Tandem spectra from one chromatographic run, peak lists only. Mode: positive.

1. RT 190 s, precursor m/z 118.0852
118.0853 1.00; 103.9461 0.10

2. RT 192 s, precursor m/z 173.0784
173.0781 1.00; 169.9998 0.06; 167.9429 0.05; 167.0671 0.10; 160.0521 0.05;
150.0177 0.10; 149.9386 0.30; 131.9948 0.07; 131.9202 0.14

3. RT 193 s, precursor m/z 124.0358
124.0343 0.19; 121.0303 0.61; 117.9594 0.41; 113.9651 1.00; 99.9472 0.46

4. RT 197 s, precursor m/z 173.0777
173.0788 1.00; 167.9496 0.09; 158.9777 0.11; 154.9574 0.10; 151.9326 0.10;
150.0122 0.07; 149.9375 0.31; 131.9287 0.09; 130.9647 0.06; 125.9611 0.09;
90.9028 0.07; 87.0455 0.11; 86.0877 0.08; 84.9601 0.07

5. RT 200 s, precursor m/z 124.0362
124.0366 1.00; 116.9727 0.66; 113.9606 0.40; 90.9465 0.64

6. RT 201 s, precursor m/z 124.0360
115.9635 0.92; 113.9609 1.00

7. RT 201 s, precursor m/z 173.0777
173.0774 1.00; 170.1157 0.08; 156.0660 0.08; 155.9749 0.13; 153.9588 0.05;
150.0099 0.07; 149.9377 0.14; 132.9606 0.05

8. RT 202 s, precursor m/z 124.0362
113.9619 0.61; 83.0606 1.00

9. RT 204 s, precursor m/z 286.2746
286.2756 1.00; 270.2808 0.16; 269.2629 0.23; 268.2652 0.72; 265.0357 0.10;
261.0942 0.10; 239.1293 0.12; 227.2599 0.13; 219.9712 0.12; 187.9775 0.11;
179.0055 0.12; 155.0007 0.10; 143.0525 0.18; 100.0763 0.13

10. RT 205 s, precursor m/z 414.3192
414.3217 1.00; 407.0387 0.06; 375.4534 0.08; 323.0291 0.06; 317.2343 0.08;
287.0630 0.09; 271.9698 0.07; 257.0753 0.06; 208.9487 0.07; 192.8467 0.05;
145.0535 0.12; 144.0988 0.06; 119.0763 0.06; 85.0283 0.24

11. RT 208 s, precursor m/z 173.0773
173.0764 1.00; 159.0903 0.06; 150.9696 0.06; 149.9389 0.13; 134.9969 0.05;
131.9306 0.14; 126.0068 0.06; 108.9154 0.07; 84.9586 0.05

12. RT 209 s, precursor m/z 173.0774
173.0760 1.00; 166.9775 0.08; 155.9714 0.09; 153.9683 0.09; 149.9382 0.16;
142.9502 0.05; 133.9529 0.05; 132.8895 0.07; 131.9306 0.11; 86.0929 0.04

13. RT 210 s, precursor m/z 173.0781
173.0775 1.00; 167.9532 0.14; 149.9408 0.10; 131.9255 0.07; 128.9851 0.08;
114.0528 0.08; 110.9747 0.08; 90.9481 0.06

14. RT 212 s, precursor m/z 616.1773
616.1742 1.00; 614.1962 0.06; 585.9728 0.06; 570.0289 0.07; 558.1586 0.14;
557.1592 0.42; 555.1638 0.14; 499.1579 0.05; 498.1495 0.15; 497.1383 0.10;
483.1515 0.06; 437.1978 0.08; 404.2204 0.05; 215.1080 0.06

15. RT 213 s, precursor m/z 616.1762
616.1730 1.00; 614.1854 0.08; 558.1639 0.32; 557.1670 0.46; 554.6491 0.06;
551.0425 0.07; 528.1307 0.06; 499.1505 0.07; 498.1517 0.44; 497.0695 0.06;
438.1992 0.12; 437.1919 0.23; 373.8817 0.06; 363.8035 0.06

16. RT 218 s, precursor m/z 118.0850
118.0851 1.00; 107.5167 0.11

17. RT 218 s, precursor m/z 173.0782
173.0777 1.00; 149.9403 0.11; 132.9369 0.06; 131.9281 0.10; 131.0282 0.06;
127.0536 0.07; 110.9785 0.04; 84.9639 0.11

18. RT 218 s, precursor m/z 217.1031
217.1043 1.00; 199.1163 0.06; 194.9781 0.08; 179.0809 0.14; 176.9640 0.05;
151.9404 0.09; 130.9983 0.08; 92.8995 0.08; 91.0522 0.07

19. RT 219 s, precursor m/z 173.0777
173.0774 1.00; 168.0229 0.08; 167.9523 0.10; 163.9607 0.09; 151.9296 0.04;
149.9375 0.14; 134.0076 0.07; 132.9336 0.10; 131.9264 0.20; 126.9692 0.06;
90.8990 0.07

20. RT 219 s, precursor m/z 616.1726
616.1774 1.00; 614.1722 0.10; 613.2426 0.06; 558.1583 0.15; 557.1611 0.41;
540.5200 0.05; 499.1576 0.09; 498.1487 0.19; 482.9591 0.05; 475.9976 0.06;
452.0764 0.06; 413.3187 0.06; 357.0737 0.05; 201.0843 0.05

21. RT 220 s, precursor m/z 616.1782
616.1731 1.00; 614.1776 0.17; 578.9854 0.10; 558.1709 0.26; 557.1638 0.73;
524.1971 0.10; 499.1541 0.17; 498.1538 0.18; 410.8823 0.12; 332.8468 0.13;
211.2072 0.10; 166.0864 0.14; 136.0623 0.15; 86.0939 0.11

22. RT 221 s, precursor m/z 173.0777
173.0777 1.00; 162.0034 0.10; 155.9764 0.10; 150.0538 0.11; 150.0118 0.08;
131.9302 0.04; 130.9880 0.08; 129.0184 0.11; 126.0794 0.13

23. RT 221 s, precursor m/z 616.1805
616.1733 1.00; 614.3504 0.09; 573.1582 0.08; 570.8023 0.10; 569.9856 0.08;
558.1672 0.10; 557.1668 0.33; 498.1486 0.14; 497.1402 0.08; 478.9118 0.09;
318.9655 0.08; 155.0814 0.08; 136.0591 0.10; 117.0902 0.07

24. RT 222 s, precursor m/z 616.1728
616.1773 1.00; 614.1596 0.10; 613.4131 0.12; 558.1682 0.35; 557.1609 0.35;
499.1577 0.14; 498.1471 0.31; 497.1301 0.12; 389.3499 0.12; 378.1748 0.12;
336.9471 0.12; 173.0752 0.17; 169.0374 0.11; 136.0625 0.11

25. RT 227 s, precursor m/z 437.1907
437.1949 1.00; 395.4339 0.09; 390.1660 0.07; 382.7244 0.06; 368.1557 0.08;
303.1210 0.08; 243.0124 0.07; 203.0657 0.07; 195.1113 0.05; 194.0331 0.05;
151.0770 0.05; 129.0144 0.07; 85.0283 0.05; 81.0678 0.07

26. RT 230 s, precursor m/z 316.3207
316.3223 1.00; 299.1031 0.03; 280.9641 0.05; 277.1152 0.04; 275.1540 0.04;
273.0187 0.03; 203.1770 0.03; 185.9503 0.03; 149.0569 0.03; 133.0783 0.03;
129.0511 0.04; 109.1017 0.04; 107.0867 0.04; 91.0536 0.04

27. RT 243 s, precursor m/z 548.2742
548.2742 1.00; 546.2551 0.17; 545.3422 0.10; 545.2650 0.09; 528.2714 0.08;
521.1997 0.08; 506.2291 0.25; 505.2351 0.66; 485.1983 0.10; 367.1944 0.10;
184.0739 0.09; 133.9738 0.08; 117.0693 0.07; 106.0509 0.07

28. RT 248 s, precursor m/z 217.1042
217.1042 1.00; 214.0303 0.08; 206.9136 0.08; 205.1085 0.09; 204.9372 0.06;
174.9565 0.07; 173.9808 0.09; 153.9313 0.08; 151.9362 0.13; 133.9314 0.05;
123.0764 0.06; 84.9571 0.09

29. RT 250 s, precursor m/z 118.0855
118.0852 1.00; 115.0522 0.12

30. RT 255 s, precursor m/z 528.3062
514.8497 0.24; 510.2955 0.70; 493.7385 0.25; 453.0754 0.25; 445.9787 0.27;
406.1439 0.24; 404.7783 0.32; 389.2870 0.32; 387.2963 1.00; 386.8042 0.27;
386.2711 0.24; 384.9394 0.31; 228.8466 0.27; 173.8994 0.32

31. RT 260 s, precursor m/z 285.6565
283.9081 0.59; 277.1501 0.96; 269.2239 1.00; 245.8724 0.70; 242.0100 0.57;
198.9732 0.54; 185.0776 0.59; 175.1190 0.54; 163.0731 0.65; 154.9421 0.65;
131.0104 0.96; 130.9862 0.63; 118.9208 0.80; 112.9893 0.50

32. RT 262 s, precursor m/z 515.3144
515.3119 0.68; 461.2599 0.05; 460.2503 0.06; 459.2477 1.00; 314.2817 0.06;
313.2769 0.14; 184.0753 0.05; 162.9540 0.04; 146.9810 0.15; 104.1062 0.65;
86.0948 0.05

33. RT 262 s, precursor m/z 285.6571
277.1548 1.00; 276.7172 0.32; 275.8266 0.24; 261.0677 0.26; 246.9867 0.41;
240.0285 0.34; 238.8687 0.41; 216.8820 0.26; 215.0538 0.35; 198.9664 0.59;
184.0720 0.53; 167.0435 0.59; 117.0722 0.29; 104.1115 0.68

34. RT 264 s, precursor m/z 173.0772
173.0758 1.00; 161.0721 0.10; 155.9705 0.13; 154.9670 0.22; 151.9383 0.06;
151.9238 0.06; 150.0151 0.09; 149.9398 0.12; 146.1770 0.06; 142.9655 0.07;
140.9493 0.10; 132.9582 0.08; 132.0070 0.06; 131.0889 0.08

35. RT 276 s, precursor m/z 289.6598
286.2165 0.25; 286.1670 0.25; 259.0099 0.25; 256.0042 0.26; 250.0763 0.32;
240.0973 1.00; 203.0233 0.26; 200.9973 0.28; 170.9141 0.22; 158.0381 0.21;
153.0867 0.21; 121.0946 0.21; 95.0827 0.28; 82.0717 0.24

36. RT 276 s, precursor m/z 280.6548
268.1447 0.29; 246.9908 0.78; 231.8948 0.31; 216.9748 0.51; 213.9563 0.33;
199.9781 0.29; 189.1704 0.32; 184.0722 1.00; 175.9128 0.29; 167.0460 0.70;
159.1209 0.29; 124.9947 0.35; 112.9871 0.32; 104.1016 0.70

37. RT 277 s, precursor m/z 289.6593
288.1412 0.28; 288.0336 0.23; 277.0572 0.27; 274.0155 0.29; 270.9961 0.42;
261.1223 0.30; 240.0972 1.00; 239.0874 0.29; 204.1196 0.26; 190.9855 0.23;
184.0723 0.37; 179.0190 0.28; 169.9771 0.24; 95.0869 0.37

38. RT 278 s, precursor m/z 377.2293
377.2286 1.00; 349.7760 0.08; 328.1538 0.08; 321.1404 0.09; 312.9678 0.08;
279.9573 0.08; 276.1191 0.08; 240.0966 0.08; 205.0794 0.09; 187.0643 0.08;
184.0745 0.69; 136.0583 0.09; 124.9981 0.13; 82.0274 0.10

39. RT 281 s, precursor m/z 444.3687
444.3663 1.00; 427.3129 0.07; 420.9046 0.09; 404.8793 0.07; 402.8368 0.07;
369.3180 0.07; 359.0219 0.09; 346.9493 0.06; 330.2814 0.08; 255.9715 0.10;
186.1324 0.09; 181.9659 0.07; 152.0630 0.12; 85.0274 0.10

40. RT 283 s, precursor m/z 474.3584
474.3575 1.00; 460.1526 0.10; 455.2545 0.08; 433.8637 0.08; 428.1865 0.11;
426.9503 0.08; 337.9305 0.10; 301.1463 0.10; 274.8525 0.07; 251.1783 0.09;
201.0994 0.10; 190.0110 0.07; 186.0133 0.08; 88.0390 0.10

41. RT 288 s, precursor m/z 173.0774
173.0793 1.00; 150.9327 0.06; 150.1448 0.17; 150.0677 0.16; 145.9686 0.14;
131.9289 0.08; 109.9642 0.08

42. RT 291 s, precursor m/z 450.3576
450.3616 1.00; 383.9560 0.10; 379.3069 0.10; 359.1812 0.09; 313.2648 0.11;
272.9176 0.14; 228.1917 0.11; 174.0415 0.17; 157.0908 0.14; 144.0978 0.11;
134.9800 0.11; 106.0735 0.12; 86.0944 0.10; 80.9463 0.09

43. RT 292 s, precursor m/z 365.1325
365.1361 1.00; 363.1981 0.15; 348.9041 0.10; 342.9849 0.08; 329.1990 0.08;
268.1246 0.08; 267.9352 0.09; 245.9640 0.08; 235.1013 0.13; 190.0280 0.07;
163.9068 0.08; 159.0056 0.10; 126.0194 0.15; 120.0896 0.10

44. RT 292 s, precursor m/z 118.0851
118.0862 1.00; 103.9577 0.12

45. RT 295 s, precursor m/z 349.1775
349.1725 1.00; 347.1746 0.14; 347.1286 0.05; 264.1416 0.06; 229.0558 0.06;
224.0552 0.06; 222.1621 0.05; 210.8980 0.05; 197.0132 0.06; 178.0271 0.06;
167.0193 0.05; 142.0261 0.08; 131.0011 0.05; 97.0993 0.07

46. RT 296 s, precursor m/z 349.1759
349.1779 1.00; 309.0112 0.08; 290.1072 0.15; 286.0584 0.11; 281.0873 0.08;
269.9751 0.11; 258.0435 0.08; 232.0989 0.10; 224.0607 0.10; 199.1159 0.11;
199.0268 0.09; 187.0294 0.08; 136.0648 0.14; 130.9335 0.09

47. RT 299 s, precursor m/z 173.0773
173.0776 1.00; 155.9567 0.08; 154.9669 0.18; 154.1267 0.06; 150.0180 0.04;
149.9433 0.06; 130.9336 0.07; 126.0912 0.10; 125.9733 0.09; 114.0535 0.10;
109.1045 0.07; 90.9016 0.09

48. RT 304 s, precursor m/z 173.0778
173.0792 1.00; 167.9433 0.12; 154.9699 0.15; 132.9548 0.14; 131.9739 0.07;
131.9290 0.08; 97.1006 0.11; 93.0668 0.12; 82.0235 0.12

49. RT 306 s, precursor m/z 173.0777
173.0786 1.00; 167.9575 0.07; 161.1297 0.07; 156.0496 0.08; 154.9724 0.13;
153.9591 0.20; 150.9371 0.11; 150.0150 0.14; 131.9496 0.06; 130.9281 0.09;
111.9840 0.09; 98.9816 0.12; 90.9032 0.10; 89.9400 0.09

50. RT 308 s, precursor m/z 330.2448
330.2474 1.00; 305.1621 0.11; 299.1541 0.10; 287.9732 0.10; 285.9136 0.10;
284.2367 0.30; 264.8684 0.10; 241.1941 0.14; 240.2677 0.10; 240.1001 0.15;
226.2569 0.21; 96.0886 0.10; 91.0512 0.10; 81.0744 0.10

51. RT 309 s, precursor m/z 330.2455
330.2444 1.00; 328.2463 0.10; 313.2227 0.12; 290.1809 0.12; 241.1819 0.11;
226.2550 0.16; 209.1848 0.14; 189.9901 0.12; 173.9966 0.13; 152.9980 0.11;
91.0464 0.14; 88.9845 0.11; 83.0828 0.11; 81.0706 0.12

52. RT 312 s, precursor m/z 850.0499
850.0447 0.09; 848.1511 0.12; 809.0057 0.20; 807.9966 1.00; 807.8464 0.11;
685.5027 0.09; 675.9969 0.10; 675.9770 0.09; 559.1751 0.09; 301.1534 0.09;
287.1734 0.10; 278.1155 0.09; 263.9534 0.12; 246.9252 0.09

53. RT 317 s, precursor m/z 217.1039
217.1027 1.00; 212.9918 0.10; 202.9773 0.06; 193.9620 0.05; 192.9626 0.11;
176.9518 0.06; 174.9568 0.05; 161.9648 0.03; 159.0082 0.10; 153.9379 0.06;
151.9667 0.09; 149.0120 0.09; 135.0758 0.07

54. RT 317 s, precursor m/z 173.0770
173.0791 1.00; 166.9954 0.08; 163.9668 0.13; 159.0808 0.14; 154.9767 0.14;
153.9532 0.07; 151.9396 0.11; 150.9655 0.10; 131.9291 0.07; 129.9921 0.10;
125.9643 0.11; 104.0058 0.05

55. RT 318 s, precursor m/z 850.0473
850.0453 0.45; 808.9998 0.20; 808.0002 1.00; 761.3174 0.11; 675.9147 0.11;
550.8989 0.09; 532.3294 0.10; 528.5530 0.10; 498.2997 0.11; 374.9411 0.10;
341.3092 0.10; 247.0985 0.11; 245.9346 0.12; 186.0165 0.15

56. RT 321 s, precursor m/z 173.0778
173.0774 1.00; 167.9653 0.06; 155.9630 0.09; 150.9697 0.05; 149.9482 0.05;
143.0802 0.06; 137.1305 0.06; 131.9285 0.18; 86.0998 0.05

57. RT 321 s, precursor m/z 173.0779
173.0786 1.00; 167.9503 0.05; 155.9751 0.06; 154.9580 0.04; 149.9766 0.12;
149.9405 0.08; 142.9670 0.06; 127.9708 0.12; 126.9699 0.09; 116.0703 0.07;
90.9474 0.06

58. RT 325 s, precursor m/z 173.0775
173.0783 1.00; 166.9516 0.12; 163.9592 0.11; 131.9279 0.05; 130.1171 0.17;
125.9545 0.13; 90.9766 0.10

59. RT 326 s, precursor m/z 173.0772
173.0768 1.00; 169.9501 0.07; 167.9729 0.12; 166.9289 0.06; 153.9690 0.15;
151.9364 0.05; 150.0090 0.15; 133.9261 0.08; 131.9312 0.09; 131.0920 0.12;
114.9490 0.12; 113.9603 0.11; 90.9447 0.06

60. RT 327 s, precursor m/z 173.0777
173.0771 1.00; 156.9778 0.05; 150.0177 0.06; 149.9396 0.04; 142.9646 0.06;
125.9841 0.10; 118.9395 0.09; 100.9328 0.06

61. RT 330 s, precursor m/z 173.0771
173.0759 1.00; 167.9486 0.05; 156.9764 0.11; 154.9628 0.11; 153.9580 0.12;
151.9422 0.19; 144.9529 0.11; 130.0848 0.10; 126.9958 0.11; 126.9690 0.10;
125.9670 0.07; 97.9681 0.10; 94.9421 0.19

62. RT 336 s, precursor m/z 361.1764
361.1775 1.00; 342.2599 0.11; 337.6849 0.08; 335.9899 0.11; 335.8481 0.10;
315.1031 0.08; 314.8368 0.08; 287.0159 0.10; 233.0826 0.18; 184.8844 0.10;
174.0214 0.07; 173.0816 0.08; 162.9017 0.10; 136.0574 0.11

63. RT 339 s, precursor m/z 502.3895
502.3918 1.00; 500.3619 0.11; 487.2930 0.10; 439.8731 0.09; 439.7164 0.11;
421.1060 0.11; 393.0065 0.09; 348.2011 0.09; 231.0548 0.13; 177.1189 0.09;
109.0983 0.09; 96.0870 0.12; 93.0614 0.10; 85.0301 0.15

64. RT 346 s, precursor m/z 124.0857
124.0862 1.00; 115.9622 0.08; 113.9517 0.09; 85.0087 0.09; 84.1201 0.05

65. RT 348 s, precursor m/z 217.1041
217.1039 1.00; 212.9213 0.03; 212.0855 0.03; 193.9879 0.09; 191.1127 0.03;
176.9550 0.05; 155.9729 0.06; 151.9838 0.05; 151.9388 0.12; 133.9297 0.12

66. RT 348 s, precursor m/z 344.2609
344.2616 1.00; 342.1516 0.09; 326.1805 0.09; 300.2511 0.08; 255.1320 0.09;
241.2691 0.09; 240.2700 0.42; 205.0683 0.08; 136.0629 0.08; 121.0957 0.09;
95.0866 0.09; 88.0404 0.11; 88.0224 0.21; 83.0835 0.17

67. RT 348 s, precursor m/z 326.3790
326.3804 1.00; 324.3191 0.11; 304.8576 0.07; 278.9403 0.06; 263.9242 0.08;
230.9649 0.06; 171.0110 0.10; 166.9904 0.06; 135.0011 0.07; 131.0851 0.06;
121.1060 0.12; 116.9737 0.09; 100.9926 0.09; 95.0861 0.08

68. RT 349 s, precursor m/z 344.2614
344.2630 1.00; 342.2346 0.07; 330.2841 0.14; 327.2409 0.08; 307.2575 0.12;
269.9004 0.08; 262.8332 0.10; 240.2660 0.13; 237.2219 0.20; 183.1674 0.08;
123.1168 0.08; 113.0367 0.08; 101.0430 0.07; 81.0675 0.08

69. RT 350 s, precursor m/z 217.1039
217.1035 1.00; 200.9503 0.12; 177.0083 0.07; 176.9525 0.14; 153.9330 0.07;
151.9344 0.12; 140.8955 0.07; 135.9417 0.07; 133.9700 0.06; 133.9284 0.05;
132.9558 0.04; 117.9481 0.07

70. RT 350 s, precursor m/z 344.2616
344.2607 1.00; 327.1134 0.11; 311.9084 0.14; 296.0143 0.10; 265.9606 0.09;
249.0340 0.10; 239.1460 0.10; 234.1368 0.11; 188.1573 0.10; 185.1244 0.09;
164.9317 0.10; 163.9740 0.10; 124.9975 0.11; 97.1043 0.09

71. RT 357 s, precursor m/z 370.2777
370.2798 1.00; 340.8019 0.07; 329.1086 0.08; 326.0307 0.08; 317.9005 0.09;
266.2849 0.10; 229.1949 0.06; 228.9046 0.06; 217.9269 0.10; 215.0281 0.10;
192.9153 0.07; 148.0000 0.09; 139.0525 0.06; 95.0872 0.18

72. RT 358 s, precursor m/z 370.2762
370.2758 1.00; 359.9521 0.13; 330.8811 0.08; 309.9601 0.12; 308.1430 0.08;
278.2857 0.09; 266.2838 0.20; 250.1961 0.10; 241.1239 0.07; 202.8148 0.07;
125.0902 0.08; 121.0366 0.11; 111.0452 0.09; 89.0554 0.14

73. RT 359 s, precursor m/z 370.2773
370.2794 1.00; 355.0564 0.08; 354.3066 0.10; 349.9460 0.09; 277.2171 0.10;
274.1400 0.10; 268.2686 0.08; 266.2866 0.23; 239.2036 0.08; 211.1520 0.08;
209.9469 0.09; 187.1473 0.10; 123.1211 0.08; 86.0937 0.09

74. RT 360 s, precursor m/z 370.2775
370.2766 1.00; 363.2406 0.09; 346.1710 0.11; 325.1996 0.10; 324.2681 0.13;
266.2805 0.12; 250.0953 0.11; 247.1804 0.14; 231.9175 0.11; 203.1905 0.13;
181.0528 0.09; 137.0411 0.11; 115.9618 0.09; 88.0378 0.10

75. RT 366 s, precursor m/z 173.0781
173.0780 1.00; 167.9627 0.09; 156.9738 0.10; 156.1141 0.10; 149.9373 0.07;
145.0963 0.08; 130.9624 0.10; 113.9385 0.09; 91.0546 0.12

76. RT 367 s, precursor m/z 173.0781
173.0793 1.00; 167.9478 0.09; 154.9729 0.13; 153.9609 0.12; 151.9426 0.19;
150.0141 0.11; 149.9603 0.18; 149.9386 0.05; 148.9809 0.12; 131.9276 0.09;
128.9841 0.11; 118.0857 0.10; 115.9650 0.08

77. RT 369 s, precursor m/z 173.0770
173.0760 1.00; 167.9463 0.09; 155.9710 0.11; 154.9577 0.11; 153.9576 0.15;
149.9624 0.09; 149.9317 0.08; 128.9463 0.10

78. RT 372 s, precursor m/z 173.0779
173.0767 1.00; 154.9644 0.10; 150.0109 0.08; 147.0867 0.15; 143.9732 0.07;
141.9610 0.11; 139.0768 0.10; 133.9332 0.12; 113.0613 0.08; 108.8542 0.12;
90.8998 0.05

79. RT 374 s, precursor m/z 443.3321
443.3335 1.00; 440.7145 0.07; 424.9895 0.05; 423.7625 0.06; 420.1352 0.05;
412.1082 0.06; 398.7524 0.06; 380.8186 0.06; 307.8285 0.07; 293.9800 0.06;
235.9126 0.06; 230.2105 0.07; 136.0595 0.05; 130.9930 0.06

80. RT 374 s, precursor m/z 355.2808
355.2831 1.00; 353.2814 0.08; 330.8816 0.11; 289.1267 0.08; 263.2378 0.12;
245.2231 0.12; 235.0608 0.14; 231.1463 0.11; 189.1694 0.08; 159.1249 0.09;
157.1200 0.07; 147.1189 0.08; 142.8995 0.08; 77.0038 0.08

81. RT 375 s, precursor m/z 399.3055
399.3092 1.00; 364.3144 0.10; 341.2837 0.10; 330.8987 0.11; 308.1422 0.10;
300.1560 0.09; 283.9318 0.11; 279.9501 0.16; 259.1440 0.10; 199.8536 0.10;
148.0659 0.17; 136.0074 0.10; 125.0907 0.09; 99.0416 0.11

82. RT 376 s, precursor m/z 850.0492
850.0490 0.40; 812.6924 0.09; 809.0010 0.20; 807.9985 1.00; 696.0029 0.09;
676.0070 0.13; 644.2708 0.10; 558.4216 0.10; 543.9583 0.10; 451.9523 0.10;
354.1693 0.10; 296.1587 0.09; 279.1015 0.11; 184.0703 0.10

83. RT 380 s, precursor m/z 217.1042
217.1039 1.00; 187.0891 0.04; 184.1170 0.05; 176.1493 0.04; 174.9634 0.08;
151.9426 0.16; 150.9698 0.04; 133.9239 0.05; 83.9729 0.05

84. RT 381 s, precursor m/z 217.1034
217.1074 1.00; 193.1222 0.09; 193.0171 0.15; 176.9541 0.09; 174.1000 0.06;
172.1354 0.17; 153.9363 0.12; 144.9554 0.08; 143.0855 0.10; 133.9304 0.20;
126.0841 0.07

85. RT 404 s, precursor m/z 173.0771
173.0776 1.00; 167.0100 0.06; 155.9715 0.16; 145.0043 0.10; 127.9767 0.08

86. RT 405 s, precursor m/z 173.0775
173.0766 1.00; 167.9683 0.19; 133.9267 0.04

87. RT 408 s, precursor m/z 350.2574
350.2526 1.00; 331.2830 0.15; 331.2187 0.19; 315.2180 0.15; 314.2739 0.13;
313.2713 0.51; 239.2399 0.23; 230.1317 0.14; 136.0613 0.13; 135.0828 0.15;
131.0011 0.15; 124.0878 0.14; 112.0265 0.13; 106.0675 0.13

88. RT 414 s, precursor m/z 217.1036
217.1008 1.00; 213.9930 0.04; 210.8775 0.05; 192.0189 0.05; 143.0883 0.05;
94.0448 0.11

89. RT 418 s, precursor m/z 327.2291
327.2305 1.00; 325.2720 0.14; 295.1958 0.06; 294.1869 0.05; 285.2812 0.04;
271.2519 0.06; 261.8880 0.06; 248.9467 0.06; 190.8517 0.05; 171.1178 0.05;
160.1345 0.04; 145.0506 0.04; 107.0869 0.05; 105.0727 0.06

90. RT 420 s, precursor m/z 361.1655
359.1602 1.00; 231.0320 0.58; 229.0357 0.52; 225.0561 0.32; 211.0094 0.37;
207.0596 0.31; 203.0200 0.42; 199.0257 0.32; 190.9968 0.32; 189.0004 0.42;
176.9939 0.42; 174.9884 0.32; 167.0065 0.38; 159.0098 0.32

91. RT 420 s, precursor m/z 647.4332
647.4371 0.07; 362.2066 0.10; 361.2038 0.60; 347.1935 0.05; 345.1995 0.07;
344.1983 0.24; 343.1938 1.00; 268.0883 0.05

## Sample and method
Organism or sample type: Mus musculus
MS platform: Bruker impact HD (Q-TOF)
Time: embryonic day 15.5
Dataset: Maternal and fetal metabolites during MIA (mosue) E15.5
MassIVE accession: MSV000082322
